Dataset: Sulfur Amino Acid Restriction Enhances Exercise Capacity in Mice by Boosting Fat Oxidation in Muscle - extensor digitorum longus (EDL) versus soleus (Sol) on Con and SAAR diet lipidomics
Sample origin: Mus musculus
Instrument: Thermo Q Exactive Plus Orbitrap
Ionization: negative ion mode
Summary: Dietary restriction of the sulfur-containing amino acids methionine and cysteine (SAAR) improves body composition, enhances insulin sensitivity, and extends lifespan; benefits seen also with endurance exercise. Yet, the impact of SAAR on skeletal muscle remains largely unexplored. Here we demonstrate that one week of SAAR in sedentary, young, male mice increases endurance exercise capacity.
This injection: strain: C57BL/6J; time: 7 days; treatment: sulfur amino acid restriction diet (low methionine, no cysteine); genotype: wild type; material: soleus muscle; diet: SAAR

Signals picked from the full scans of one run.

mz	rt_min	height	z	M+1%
388.156	7.73	4.3e6	1	28
295.228	7.73	2.8e6	1	20
233.155	7.77	1.1e8	1	16
474.022	7.77	3.7e6	1	27
313.181	7.79	9.0e7	1	22
247.170	7.79	1.2e7	1	19
395.184	7.79	2.1e6	1	28
297.244	7.82	3.7e7	1	20
275.165	7.82	7.2e6	1	19
277.181	7.82	6.5e6	1	19
736.516	7.82	1.5e6	1	52
279.233	7.84	1.8e7	1	18
345.207	7.84	1.6e7	1	23
482.349	7.84	5.9e6	1	30
327.197	7.89	3.6e6	1	22
249.150	7.89	2.2e6	1	14
339.200	7.91	1.2e7	1	19
327.254	7.93	7.3e6	1	21
485.348	7.93	1.5e6	1	31
269.212	7.96	1.5e7	1	17
367.285	7.96	5.4e6	1	25
273.135	7.96	2.9e6	1	10
311.259	7.98	8.0e6	1	21
455.338	8.00	1.5e6	1	26
255.233	8.03	2.5e7	1	18
626.347	8.03	9.5e6	1	34
458.349	8.03	6.4e6	1	28
602.346	8.03	2.1e6	1	39
398.327	8.03	1.4e6	1	25
317.212	8.07	1.2e7	1	21
341.270	8.07	3.7e6	1	21
425.327	8.10	2.7e6	1	29
521.363	8.12	2.2e7	1	31
578.347	8.12	7.0e6	1	34
305.212	8.12	1.7e6	1	20
524.278	8.14	6.8e6	1	30
327.197	8.19	3.4e6	1	23
397.332	8.19	2.2e6	1	23
281.249	8.21	2.7e7	1	20
484.364	8.21	9.0e6	1	30
685.396	8.24	2.2e6	1	44
424.343	8.24	1.6e6	1	31
325.275	8.26	2.6e6	1	24
309.244	8.26	1.7e6	1	24
221.155	8.28	3.3e7	1	15
257.155	8.28	2.5e7	1	18
299.259	8.28	1.1e7	1	20
331.192	8.28	7.6e6	1	21
250.145	8.30	1.9e7	1	16
315.254	8.30	3.5e6	1	20
554.347	8.35	7.7e7	1	29
480.310	8.35	4.0e6	1	28
636.350	8.35	2.2e6	1	31
307.228	8.37	2.3e6	1	21
473.283	8.40	9.7e6	1	32
277.166	8.40	1.6e6	-	-
337.275	8.42	2.0e6	1	25
329.176	8.44	6.4e6	1	22
249.150	8.47	4.6e6	1	16
489.260	8.47	1.6e6	1	30
452.279	8.49	3.6e6	1	25
345.207	8.51	1.9e6	1	21
339.291	8.54	2.7e7	1	23
580.362	8.56	7.4e6	1	31
297.244	8.58	2.7e7	1	20
369.301	8.61	7.0e6	1	22
321.244	8.61	3.4e6	1	20
409.333	8.65	3.2e6	1	26
353.306	8.72	4.9e6	1	24
271.171	8.75	1.2e7	1	19
213.186	8.75	5.1e6	1	14
319.228	8.77	1.6e7	1	21
383.317	8.77	2.2e6	1	26
333.220	8.77	1.7e6	1	21
283.264	8.79	5.6e6	1	18
486.380	8.79	2.2e6	1	29
269.212	8.82	1.1e7	1	17
377.234	8.82	4.0e6	1	25
436.284	8.89	1.6e6	1	26
504.266	8.91	2.2e6	1	37
309.280	8.96	1.6e6	1	22
271.228	9.05	4.2e6	1	17
315.197	9.05	1.9e6	1	24
367.322	9.05	1.6e6	1	27
685.396	9.05	1.4e6	1	44
239.202	9.07	1.4e6	1	15
225.186	9.17	1.8e6	1	16
317.212	9.17	1.8e6	1	21
582.378	9.19	5.1e7	1	31
508.341	9.19	2.1e6	1	30
664.381	9.19	1.9e6	1	35
213.186	9.26	4.7e6	1	14
297.186	9.31	2.1e7	1	21
381.338	9.35	1.8e7	1	27
480.310	9.35	6.6e6	1	28
411.348	9.38	4.1e6	1	27
297.244	9.40	1.1e7	1	20
317.212	9.45	2.0e6	1	22
285.186	9.47	6.2e6	1	22
255.176	9.47	3.3e6	1	21
367.189	9.47	1.6e6	1	20
655.421	9.49	5.3e6	1	44
503.315	9.49	2.9e6	1	30
451.379	9.49	2.3e6	1	30
607.377	9.49	1.9e6	1	36
237.165	9.49	1.5e6	1	19
691.399	9.52	3.2e6	1	42
718.417	9.52	2.0e6	1	34
460.043	9.52	2.0e6	1	28
955.630	9.52	1.6e6	1	51
299.202	9.54	6.0e8	1	22
311.202	9.54	3.5e7	1	23
621.393	9.54	2.3e7	1	44
381.205	9.54	1.5e7	1	25
599.411	9.54	7.8e6	1	45
241.217	9.54	6.9e6	1	16
395.189	9.54	2.9e6	1	24
724.276	9.54	2.3e6	1	43
357.160	9.54	2.2e6	1	24
384.179	9.54	2.2e6	1	20
943.582	9.54	1.6e6	1	66
633.393	9.56	2.9e6	1	41
395.353	9.59	3.9e6	1	25
299.362	9.59	2.5e6	1	22
425.364	9.61	2.0e6	1	32
635.408	9.66	8.6e6	1	42
613.426	9.66	3.4e6	1	48
239.202	9.66	1.4e6	1	20
313.217	9.70	4.3e8	1	23
649.424	9.70	1.9e7	1	49
395.220	9.70	1.2e7	1	25
627.442	9.70	1.1e7	1	48
409.205	9.70	2.6e6	1	25
752.307	9.70	1.7e6	1	47
371.176	9.70	1.6e6	1	18
297.244	9.75	2.0e7	1	20
541.426	9.75	1.9e6	1	45
643.494	9.75	1.7e6	1	48
474.059	9.75	1.5e6	1	29
227.202	9.77	7.9e7	1	15
309.205	9.77	1.8e6	1	16
255.233	9.84	6.7e6	1	18
313.036	9.87	2.1e6	-	-
637.424	9.89	6.0e6	1	47
277.217	9.89	4.6e6	1	21
325.217	9.89	3.8e6	1	22
615.442	9.89	2.1e6	1	47
742.632	9.98	1.8e7	1	44
715.613	9.98	1.4e7	1	47
603.442	9.98	2.5e6	1	48
739.657	10.00	1.6e7	1	49
625.424	10.00	4.2e6	1	48
981.859	10.00	2.6e6	1	73
839.619	10.00	2.5e6	1	60
301.385	10.00	1.8e6	1	21
299.259	10.05	6.8e6	1	19
301.217	10.07	1.9e8	1	22
859.587	10.07	6.8e6	1	61
383.220	10.07	6.7e6	1	24
759.626	10.10	7.3e7	1	52
762.600	10.10	4.9e7	1	48
735.582	10.10	3.9e7	1	47
745.610	10.12	1.5e6	1	50
253.217	10.17	1.7e7	1	17
372.291	10.19	1.6e6	1	27
269.249	10.21	1.8e6	1	18
242.176	10.21	1.6e6	1	15
281.249	10.21	1.5e6	1	16
423.385	10.31	1.4e7	1	29
453.395	10.31	2.8e6	1	31
241.217	10.33	3.6e7	1	16
327.233	10.45	4.2e7	1	24
279.233	10.47	5.6e7	1	20
242.176	10.54	2.9e6	1	14
437.400	10.56	2.0e6	1	30
381.229	10.59	2.5e7	1	26
441.250	10.59	1.6e7	1	31
417.205	10.59	5.0e6	1	25
763.465	10.59	2.2e6	1	61
685.470	10.63	8.6e6	1	53
395.244	10.63	2.2e6	1	24
449.254	10.63	2.0e6	1	26
267.233	10.70	2.2e6	1	17
283.264	10.72	9.9e6	1	20
303.233	10.75	1.7e8	1	22
385.236	10.75	8.0e6	1	24
329.249	10.75	6.8e6	1	24
629.456	10.75	3.1e6	1	43
661.541	10.79	1.5e6	1	46
417.322	10.82	1.9e6	1	23
464.074	10.82	1.7e6	1	25
255.367	10.84	2.4e6	-	-
559.473	10.86	5.9e6	1	36
581.455	10.86	2.3e6	1	47
221.889	10.86	2.1e6	-	-
255.233	10.89	1.4e9	1	18
511.473	10.89	3.2e7	1	36
337.236	10.89	2.0e7	1	22
533.455	10.89	6.5e6	1	27
311.169	10.89	5.1e6	1	21
325.184	10.89	5.0e6	1	18
305.248	10.89	5.0e6	1	23
421.226	10.89	4.4e6	1	22
339.200	10.89	4.2e6	1	15
420.068	10.89	4.2e6	1	24
297.153	10.89	2.5e6	1	20
440.155	10.89	2.1e6	1	18
615.458	10.89	1.7e6	-	-
355.158	10.89	1.5e6	1	25
955.844	10.91	7.1e6	1	61
265.148	10.91	3.1e6	1	11
256.367	10.91	2.6e6	-	-
219.891	10.91	2.3e6	-	-
388.285	10.91	1.5e6	1	22
256.101	10.91	1.4e6	-	-
416.074	10.93	1.6e7	1	21
255.106	10.96	8.0e6	1	17
945.573	10.96	2.4e6	1	60
896.566	11.00	2.6e6	-	-
742.632	11.03	1.8e6	-	-
297.280	11.05	7.3e6	1	22
267.233	11.07	2.8e6	1	18
341.270	11.10	1.9e6	1	23
281.249	11.17	8.5e7	1	20
363.252	11.17	2.0e6	1	20
317.249	11.21	5.3e6	1	22
400.322	11.26	3.1e6	1	28
495.442	11.31	1.7e6	1	35
465.431	11.35	8.7e6	1	33
331.264	11.35	3.1e6	1	24
358.312	11.35	2.4e6	1	26
817.503	11.42	1.4e6	1	51
269.249	11.47	1.1e8	1	19
351.252	11.47	3.0e6	1	20
307.264	11.54	1.6e6	1	23
479.447	11.63	1.5e6	1	34
345.280	11.73	1.8e6	1	25
654.303	11.82	1.6e6	1	29
295.264	11.84	2.1e6	1	23
455.248	11.89	3.6e7	1	39
491.224	11.89	3.9e6	1	34
924.597	11.91	2.2e6	1	54
771.518	11.91	1.8e6	1	48
819.518	11.91	1.5e6	1	59
325.311	11.96	7.1e6	1	25
565.243	11.98	1.5e6	-	-
445.109	12.01	3.5e6	-	-
529.266	12.03	1.4e7	1	44
945.573	12.03	2.4e6	1	58
447.270	12.03	1.8e6	1	20
416.317	12.03	1.5e6	1	33
814.503	12.03	1.4e6	1	57
567.536	12.05	1.7e8	1	41
983.875	12.05	1.0e7	1	76
265.148	12.05	5.7e6	1	15
671.521	12.05	3.5e6	1	41
369.301	12.05	2.8e6	-	-
383.190	12.05	2.5e6	1	18
482.364	12.05	1.5e6	1	39
283.264	12.08	2.7e9	1	20
365.267	12.08	2.4e7	1	21
325.184	12.08	1.9e7	1	19
311.168	12.08	1.7e7	1	20
339.200	12.08	1.2e7	1	24
589.517	12.08	1.2e7	1	39
297.153	12.08	8.5e6	1	20
761.632	12.08	2.5e6	1	18
309.174	12.08	1.7e6	-	-
461.144	12.08	1.4e6	-	-
421.226	12.10	7.8e6	1	23
497.078	12.10	4.7e6	1	25
293.178	12.10	1.9e6	-	-
963.906	12.10	1.6e6	1	96
299.201	12.10	1.4e6	-	-
446.102	12.12	1.3e7	1	23
654.302	12.12	6.5e6	1	31
822.529	12.12	3.2e6	1	47
444.105	12.15	1.5e7	-	-
219.892	12.15	1.7e6	-	-
221.889	12.15	1.6e6	-	-
735.582	12.17	1.2e7	-	-
715.613	12.17	2.6e6	1	44
695.631	12.22	1.4e6	1	48
339.327	12.24	6.4e6	1	23
311.296	12.26	1.2e7	1	22
309.280	12.26	3.3e6	1	23
745.503	12.28	3.8e6	1	43
715.600	12.31	5.1e6	1	51
691.556	12.33	5.7e6	1	45
718.575	12.33	5.5e6	1	48
537.489	12.33	2.3e6	1	35
737.580	12.35	4.3e6	-	-
373.313	12.35	2.8e6	1	22
804.519	12.35	1.4e6	1	48
507.478	12.40	6.4e6	1	38
654.303	12.42	6.1e6	1	28
386.343	12.45	7.5e6	1	29
759.569	12.47	3.2e6	1	45
762.531	12.61	3.3e6	1	45
860.545	12.61	2.8e6	-	-
297.280	12.64	2.9e7	1	20
747.566	12.64	3.0e6	1	46
672.293	12.66	4.7e6	1	29
915.599	12.66	2.5e6	1	60
777.577	12.73	4.6e6	1	44
741.616	12.73	1.9e6	-	-
747.519	12.78	2.6e7	1	44
457.369	12.85	2.5e6	1	34
909.549	12.87	1.2e7	1	57
861.550	12.87	7.1e6	-	-
885.550	12.89	2.6e7	1	64
836.545	12.91	3.3e7	1	50
762.601	12.91	1.4e7	1	49
788.545	12.91	1.0e7	1	47
859.587	12.91	2.9e6	1	59
812.544	12.96	2.8e6	1	51
459.327	13.01	1.5e6	1	36
786.529	13.01	1.4e6	1	50
834.529	13.03	2.8e7	1	50
734.310	13.05	5.0e6	1	33
810.529	13.05	2.5e6	1	49
844.550	13.08	2.9e6	1	54
723.662	13.10	2.3e7	1	48
726.637	13.10	1.1e7	1	47
699.618	13.10	9.0e6	1	45
773.533	13.10	3.5e6	1	48
823.624	13.10	1.9e6	1	64
625.427	13.10	1.5e6	1	48
761.582	13.12	7.4e7	1	46
367.358	13.12	7.0e6	1	24
821.533	13.12	2.6e6	1	49
932.601	13.12	1.8e6	1	60
687.542	13.12	1.4e6	1	42
818.534	13.15	7.0e6	1	57
862.560	13.17	4.4e7	1	52
672.293	13.17	1.4e7	1	31
832.549	13.17	6.0e6	1	56
734.477	13.17	2.8e6	1	45
826.538	13.17	2.1e6	1	53
784.492	13.19	4.4e6	1	50
311.296	13.22	1.7e8	1	22
743.631	13.22	7.8e7	1	51
746.605	13.22	4.0e7	1	48
719.587	13.22	2.9e7	1	50
814.560	13.22	1.5e7	1	51
843.592	13.22	8.1e6	1	59
995.911	13.22	7.5e6	1	71
623.598	13.22	2.4e6	1	45
393.298	13.22	2.0e6	1	24
729.615	13.22	1.6e6	1	53
764.545	13.28	2.9e7	1	45
848.544	13.28	4.7e6	1	50
816.566	13.28	2.3e6	-	-
579.535	13.31	1.9e6	1	40
936.575	13.33	7.0e6	1	58
850.560	13.35	7.8e6	1	52
337.311	13.35	1.5e6	1	25
760.492	13.38	1.9e7	1	49
838.561	13.38	1.5e7	1	54
912.575	13.38	7.3e6	1	59
802.561	13.38	1.8e6	1	50
381.374	13.40	6.0e6	1	27
787.594	13.40	1.4e6	1	43
549.525	13.42	8.1e6	1	39
970.578	13.42	2.2e6	1	56
736.493	13.42	1.5e6	1	43
712.492	13.42	1.5e6	1	42
888.576	13.45	1.1e8	1	56
840.576	13.49	1.9e7	1	51
764.604	13.49	2.4e6	1	26
682.334	13.54	3.5e6	1	34
788.545	13.54	2.3e6	1	50
790.560	13.59	5.8e7	1	46
834.507	13.59	2.7e6	1	65
872.563	13.59	1.6e6	1	45
775.550	13.59	1.5e6	1	62
876.576	13.61	4.5e6	1	57
775.597	13.61	2.0e6	1	45
738.582	13.61	2.0e6	-	-
686.309	13.61	1.4e6	1	30
700.324	13.63	6.6e7	1	32
736.585	13.63	5.4e6	-	-
810.507	13.63	3.8e6	1	54
409.311	13.63	1.6e6	1	31
810.543	13.63	1.5e6	1	51
666.239	13.65	1.6e6	1	31
786.508	13.68	1.3e8	1	50
690.284	13.68	1.9e7	1	29
762.601	13.68	1.5e7	1	52
742.632	13.68	3.2e6	-	-
868.510	13.68	2.5e6	1	52
859.588	13.68	2.3e6	-	-
914.590	13.72	2.8e6	1	53
778.562	13.72	2.4e6	1	48
672.273	13.75	6.3e6	1	32
325.311	13.75	4.9e6	1	24
282.280	13.75	4.3e6	1	15
946.578	13.75	1.8e6	1	67
840.532	13.77	1.4e6	1	56
864.576	13.79	2.5e8	1	54
